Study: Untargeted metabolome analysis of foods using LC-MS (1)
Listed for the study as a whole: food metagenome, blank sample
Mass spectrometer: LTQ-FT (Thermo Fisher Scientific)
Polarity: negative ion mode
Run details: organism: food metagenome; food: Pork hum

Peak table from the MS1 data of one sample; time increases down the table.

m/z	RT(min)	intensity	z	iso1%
672.288	49.02	3.2e4	2	69
669.305	49.02	3.0e4	2	59
1332.612	49.02	2.9e4	2	138
897.416	49.02	2.2e4	1	52
722.318	49.02	1.7e4	2	62
727.264	49.02	1.2e4	2	62
973.502	49.05	4.5e4	1	51
699.315	49.05	2.7e4	2	67
627.336	49.05	2.6e4	1	43
662.297	49.08	2.7e4	2	72
1347.116	49.08	1.4e4	-	-
637.141	49.12	4.1e4	1	32
533.130	49.12	2.1e4	-	-
1342.152	49.15	1.3e4	-	-
269.046	49.19	5.2e4	-	-
1207.575	49.19	1.6e4	2	97
648.300	49.19	1.3e4	-	-
938.898	49.23	4.7e4	2	87
596.276	49.26	3.4e4	2	63
1342.655	49.26	2.3e4	1	38
706.305	49.26	1.5e4	2	82
518.228	49.26	1.5e4	1	20
1343.156	49.26	1.4e4	-	-
1105.544	49.30	5.1e4	1	60
1147.555	49.30	2.9e4	1	76
343.124	49.30	1.6e4	-	-
606.995	49.30	1.2e4	-	-
673.214	49.30	1.2e4	-	-
913.354	49.34	3.0e4	2	113
811.321	49.38	2.7e4	2	92
755.147	49.38	2.2e4	1	40
1172.407	49.38	1.2e4	2	98
681.167	49.41	1.5e4	-	-
1089.123	49.45	5.9e4	1	56
861.231	49.45	4.0e4	-	-
778.418	49.45	1.6e4	2	65
1070.373	49.45	1.6e4	2	91
1153.270	49.45	1.5e4	1	63
531.024	49.45	1.3e4	-	-
776.152	49.48	4.0e4	2	76
563.104	49.48	2.8e4	1	24
561.200	49.48	1.9e4	-	-
311.056	49.52	6.5e4	1	18
1164.410	49.52	3.6e4	2	124
580.095	49.52	3.4e4	1	26
1057.186	49.52	2.6e4	1	57
934.359	49.52	2.5e4	2	83
1035.703	49.52	2.0e4	1	49
1294.261	49.52	1.8e4	2	127
585.087	49.52	1.8e4	1	35
615.076	49.52	1.8e4	-	-
560.327	49.52	1.7e4	-	-
1127.651	49.52	1.7e4	-	-
1122.376	49.52	1.4e4	-	-
1044.385	49.52	1.3e4	1	45
991.217	49.52	1.3e4	1	64
1125.237	49.56	5.4e4	1	62
1095.226	49.56	2.7e4	1	54
1086.431	49.60	3.9e4	1	57
1293.615	49.60	3.1e4	1	89
919.354	49.60	2.4e4	2	98
743.350	49.60	1.7e4	1	35
638.305	49.63	3.6e4	2	58
683.302	49.63	3.1e4	2	66
661.308	49.63	1.7e4	2	64
1322.616	49.63	1.2e4	-	-
646.302	49.67	5.6e4	2	73
861.230	49.67	2.3e4	-	-
1205.599	49.71	1.4e4	1	56
677.940	49.71	1.2e4	-	-
625.297	49.74	2.9e4	2	58
1117.545	49.74	1.6e4	1	67
662.296	49.78	7.5e4	2	59
813.383	49.78	3.0e4	1	52
639.294	49.78	1.5e4	2	57
1279.598	49.78	1.4e4	1	45
935.989	49.82	5.2e4	2	106
640.303	49.82	2.1e4	2	63
1006.562	49.82	1.3e4	1	66
354.203	49.82	1.2e4	-	-
655.307	49.86	1.2e4	2	94
681.167	49.94	1.5e4	1	36
867.943	49.94	1.4e4	2	62
475.125	49.98	1.5e4	-	-
721.309	50.01	7.0e4	2	90
1075.109	50.01	3.6e4	2	149
1052.106	50.01	3.1e4	2	120
1120.015	50.01	2.9e4	2	125
1352.122	50.01	2.4e4	1	35
1016.036	50.01	2.0e4	2	106
1089.549	50.01	1.9e4	1	77
1220.585	50.01	1.8e4	2	122
1387.594	50.01	1.8e4	1	81
1125.525	50.01	1.7e4	1	62
653.339	50.01	1.5e4	1	34
467.232	50.05	1.2e4	1	33
648.299	50.09	1.9e4	2	65
741.333	50.17	5.1e4	1	40
607.346	50.17	1.7e4	1	31
943.491	50.17	1.2e4	1	50
992.417	50.21	6.1e4	1	48
1028.392	50.21	3.5e4	1	62
692.307	50.21	1.4e4	2	75
740.434	50.21	1.2e4	1	33
669.305	50.25	1.9e4	2	78
520.118	50.25	1.2e4	-	-
957.969	50.29	5.5e4	2	107
269.046	50.29	5.3e4	-	-
1035.204	50.29	3.7e4	1	51
1095.226	50.29	1.2e4	1	42
951.532	50.37	3.5e4	1	56
1119.569	50.37	2.3e4	2	146
874.953	50.37	2.2e4	2	77
596.778	50.37	1.5e4	-	-
1147.555	50.41	4.3e4	1	62
637.141	50.41	4.2e4	1	30
723.367	50.45	1.4e4	2	82
343.213	50.49	2.0e4	-	-
623.300	50.53	2.3e4	2	58
467.232	50.57	4.2e4	1	28
839.432	50.57	2.5e4	2	94
1249.624	50.60	6.8e4	1	67
654.299	50.60	6.1e4	2	88
677.302	50.60	2.6e4	2	81
631.297	50.60	2.1e4	2	76
1285.601	50.64	3.5e4	1	49
1263.604	50.64	2.2e4	1	82
665.298	50.64	1.4e4	2	72
683.413	50.68	2.4e4	1	47
1219.613	50.68	1.3e4	1	59
1043.056	50.72	5.2e4	2	118
1321.608	50.72	2.5e4	1	61
975.518	50.72	1.3e4	1	48
1021.523	50.72	1.3e4	1	42
713.312	50.76	2.0e4	2	78
1335.625	50.80	7.0e4	1	65
581.271	50.84	3.4e4	2	62
690.310	50.84	3.2e4	2	82
475.125	50.84	1.8e4	1	25
1118.548	50.84	1.3e4	-	-
517.220	50.92	2.6e4	-	-
966.568	50.92	1.7e4	1	45
612.261	50.92	1.5e4	1	29
885.466	50.97	2.1e4	2	83
1015.526	50.97	1.4e4	1	63
614.277	50.97	1.2e4	-	-
1117.545	51.01	1.9e4	-	-
518.228	51.04	1.9e4	2	58
943.491	51.04	1.3e4	1	60
1249.589	51.14	3.3e4	2	138
1105.545	51.14	3.2e4	1	58
1148.058	51.14	2.5e4	1	45
269.046	51.14	1.9e4	1	17
1387.597	51.14	1.6e4	1	59
1352.121	51.14	1.5e4	1	57
1272.592	51.14	1.4e4	2	149
1195.566	51.14	1.3e4	2	128
1151.551	51.18	5.8e4	1	54
1289.583	51.18	5.0e4	1	58
591.262	51.18	2.3e4	2	56
1036.407	51.18	2.2e4	1	66
1243.576	51.18	2.1e4	1	63
618.289	51.18	1.7e4	2	55
716.296	51.18	1.5e4	2	78
614.264	51.18	1.3e4	2	48
1044.027	51.18	1.3e4	2	138
1005.528	51.21	6.1e4	1	50
959.522	51.21	2.4e4	1	56
1165.567	51.21	2.1e4	1	68
659.125	51.25	2.6e4	1	32
829.349	51.29	1.6e4	1	47
1219.613	51.45	7.1e4	1	60
609.302	51.45	4.0e4	2	64
655.307	51.45	2.4e4	2	79
1135.555	51.49	4.0e4	1	63
696.393	51.49	2.2e4	1	25
467.232	51.53	5.3e4	1	23
888.443	51.53	2.2e4	2	70
1016.510	51.61	2.3e4	1	48
1305.613	51.61	1.2e4	1	72
1213.567	51.65	2.6e4	1	61
630.307	51.65	1.8e4	2	65
652.302	51.65	1.5e4	2	53
675.305	51.69	4.0e4	1	24
1259.573	51.69	2.2e4	1	82
1409.626	51.69	1.8e4	1	62
727.310	51.69	1.7e4	2	60
989.497	51.74	6.4e4	1	53
1336.127	51.74	1.9e4	1	53
653.338	51.78	3.5e4	1	31
611.328	51.78	2.0e4	1	31
558.268	51.82	3.6e4	2	58
1226.585	51.82	2.3e4	2	134
1148.644	51.82	2.0e4	2	114
565.323	51.82	1.3e4	-	-
1117.546	51.86	6.9e4	1	57
1035.502	51.86	6.6e4	1	52
713.313	51.86	4.2e4	2	94
1125.641	51.90	1.4e4	2	122
491.286	51.90	1.2e4	1	23
683.302	51.94	2.7e4	2	59
1177.566	51.94	2.6e4	1	56
503.251	51.94	1.3e4	1	24
617.281	51.98	1.5e4	2	52
517.220	51.98	1.3e4	-	-
669.305	51.98	1.2e4	2	108
883.883	52.02	7.4e4	2	96
1243.577	52.02	3.6e4	1	68
1156.624	52.02	1.9e4	2	144
1293.614	52.02	1.6e4	1	67
1133.540	52.02	1.4e4	1	58
743.323	52.17	1.8e4	2	69
1075.535	52.17	1.4e4	1	66
1387.596	52.20	4.9e4	1	64
716.296	52.20	4.8e4	2	85
1397.625	52.20	3.3e4	1	72
693.293	52.20	2.7e4	2	75
519.215	52.20	2.2e4	-	-
1352.056	52.20	2.0e4	-	-
720.320	52.20	1.8e4	2	76
596.277	52.20	1.2e4	2	62
961.924	52.20	1.2e4	2	95
654.300	52.24	2.0e4	2	77
1374.624	52.24	1.4e4	2	189
1328.617	52.32	1.8e4	2	121
1321.608	52.32	1.5e4	1	84
483.237	52.35	1.3e4	-	-
913.481	52.39	4.3e4	1	57
652.302	52.43	5.4e4	2	70
1019.507	52.43	5.0e4	1	54
959.486	52.43	2.1e4	1	65
813.463	52.43	1.3e4	1	48
1159.557	52.46	1.4e4	1	72
491.286	52.58	5.4e4	1	26
1305.613	52.58	2.1e4	1	71
519.114	52.58	2.0e4	1	24
617.281	52.61	5.5e4	2	64
473.109	52.61	1.6e4	1	26
502.215	52.61	1.3e4	2	58
661.308	52.77	1.7e4	2	65
742.315	52.85	3.6e4	2	71
1085.994	52.85	2.6e4	2	99
1213.565	52.85	1.4e4	1	73
667.308	52.89	4.4e4	-	-
1394.131	52.89	2.6e4	1	44
708.298	52.89	1.4e4	2	84
1381.630	52.93	3.9e4	1	59
666.314	52.93	3.7e4	-	-
1364.627	52.93	3.3e4	2	129
1336.125	52.93	2.8e4	1	50
1371.601	52.93	2.8e4	1	57
1429.607	52.93	2.1e4	1	73
1089.550	52.93	1.3e4	1	46
957.506	52.97	1.7e4	1	42
639.209	52.97	1.6e4	1	36
683.302	53.01	5.0e4	2	78
1064.616	53.01	1.7e4	1	52
1321.608	53.05	4.1e4	1	72
1105.544	53.05	2.9e4	1	61
669.304	53.09	1.5e4	2	61
1293.615	53.09	1.3e4	1	51
1119.560	53.14	2.9e4	1	60
1159.555	53.18	5.2e4	1	64
750.312	53.18	1.7e4	2	72
704.307	53.18	1.5e4	2	68
727.309	53.22	3.4e4	2	73
602.276	53.22	2.4e4	2	71
1205.560	53.22	1.3e4	1	64
1207.575	53.22	1.2e4	1	69
572.230	53.26	1.3e4	-	-
975.517	53.30	1.4e4	1	50
393.195	53.34	7.4e4	1	18
1439.633	53.45	2.7e4	1	70
668.315	53.45	2.0e4	2	73
933.369	53.48	3.7e4	2	86
1241.590	53.52	2.7e4	2	126
956.371	53.52	2.6e4	2	102
509.086	53.56	5.5e4	1	26
993.231	53.56	2.8e4	1	56
983.203	53.56	2.7e4	1	47
827.443	53.56	2.5e4	1	44
563.141	53.56	2.4e4	1	24
1291.600	53.56	2.0e4	2	147
661.307	53.56	1.7e4	1	30
873.449	53.56	1.3e4	1	39
269.046	53.59	1.5e4	-	-
804.331	53.59	1.5e4	2	77
854.339	53.59	1.4e4	2	95
633.950	53.59	1.3e4	-	-
1125.526	53.63	2.7e4	1	58
742.315	53.63	1.7e4	2	68
1140.059	53.63	1.6e4	1	44
614.277	53.74	2.5e4	1	25
1003.512	53.74	1.5e4	1	64
1377.635	53.78	2.6e4	1	86
711.315	53.78	1.7e4	2	76
734.318	53.78	1.7e4	2	62
646.302	53.78	1.4e4	2	57
927.977	53.87	1.8e4	2	77
491.286	53.95	5.7e4	1	23
652.302	53.95	1.7e4	2	73
675.305	53.99	5.3e4	2	71
698.307	53.99	3.6e4	2	69
1341.591	53.99	1.4e4	1	66
973.502	54.04	5.2e4	1	47
1305.613	54.04	2.7e4	1	68
1333.609	54.08	1.6e4	1	62
1009.479	54.08	1.6e4	1	50
518.228	54.12	1.7e4	2	67
517.220	54.25	1.3e4	-	-
1017.491	54.29	4.8e4	1	55
1089.513	54.29	2.2e4	1	67
1423.641	54.29	1.2e4	1	50
602.276	54.33	6.9e4	2	55
653.310	54.33	1.2e4	2	57
957.508	54.37	3.6e4	1	50
993.484	54.37	2.4e4	1	66
719.313	54.37	1.3e4	-	-
483.227	54.49	1.3e4	1	24
1035.449	54.57	2.9e4	1	51
668.293	54.57	2.9e4	1	32
525.218	54.60	1.2e4	2	50
973.503	54.64	6.4e4	1	50
927.497	54.64	3.9e4	1	55
1058.533	54.64	1.4e4	2	88
1059.540	54.68	2.6e4	1	44
1109.532	54.68	2.2e4	1	58
1225.539	54.68	1.5e4	1	59
612.267	54.68	1.4e4	2	56
1212.564	54.68	1.3e4	2	151
913.445	54.68	1.2e4	1	56
594.279	54.72	5.1e4	-	-
1131.562	54.72	4.5e4	2	142
1347.624	54.72	1.6e4	1	82
1073.558	54.76	3.6e4	1	63
1291.599	54.80	6.9e4	2	165
1074.038	54.80	2.5e4	1	25
1394.131	54.80	2.3e4	1	39
1015.477	54.80	1.8e4	1	57
1074.540	54.80	1.4e4	-	-
1429.606	54.80	1.3e4	1	80
1233.591	54.84	2.6e4	2	141
1393.557	54.84	1.4e4	1	74
989.498	54.87	1.4e4	1	52
943.492	54.91	3.9e4	1	53
1035.446	54.99	1.3e4	-	-
996.979	55.07	1.3e4	2	154
591.136	55.07	1.2e4	1	33
1020.501	55.11	2.8e4	1	64
1135.556	55.11	2.6e4	1	52
1025.494	55.11	2.6e4	1	55
1047.538	55.11	2.1e4	1	62
1010.502	55.15	2.1e4	1	58
1005.438	55.15	1.7e4	1	57
1003.546	55.15	1.4e4	-	-
1331.595	55.19	1.3e4	1	70
1394.133	55.31	5.2e4	1	46
987.481	55.31	1.9e4	1	51
1429.605	55.31	1.8e4	1	67
1451.633	55.31	1.5e4	1	63
1347.624	55.31	1.3e4	1	94
719.312	55.34	6.5e4	2	77
927.496	55.34	5.1e4	1	53
742.314	55.34	2.7e4	2	83
1393.556	55.34	2.2e4	1	103
1335.625	55.38	1.6e4	1	61
1276.593	55.41	2.3e4	2	137
974.506	55.41	2.2e4	1	37
602.276	55.45	6.1e4	2	68
579.274	55.45	1.6e4	-	-
1019.507	55.58	3.7e4	1	55
491.286	55.58	2.0e4	1	30
1201.565	55.58	1.5e4	1	58
483.227	55.70	2.4e4	1	25
1363.617	55.70	1.3e4	1	62
1423.640	55.74	2.4e4	1	75
1017.492	55.74	2.1e4	1	54
1119.559	55.78	3.3e4	1	59
638.286	55.78	2.1e4	2	54
1133.576	55.82	3.6e4	1	65
393.195	55.82	1.2e4	-	-
1089.548	55.86	7.7e4	1	56
1031.507	55.86	5.6e4	1	52
1043.544	55.86	1.2e4	1	46
1001.497	55.91	4.0e4	1	51
1347.625	55.91	3.2e4	1	66
253.051	55.91	2.7e4	-	-
1497.638	55.91	2.2e4	1	51
1067.485	55.91	1.2e4	1	72
748.315	55.95	5.3e4	2	68
771.317	55.95	2.6e4	2	74
1451.633	55.95	1.5e4	1	88
254.054	56.03	2.7e4	1	7
517.220	56.03	1.2e4	-	-
711.315	56.06	1.3e4	2	75
734.317	56.10	1.2e4	2	75
1363.619	56.14	3.8e4	1	82
491.286	56.14	2.1e4	-	-
507.109	56.14	1.6e4	1	36
1319.628	56.14	1.6e4	1	62
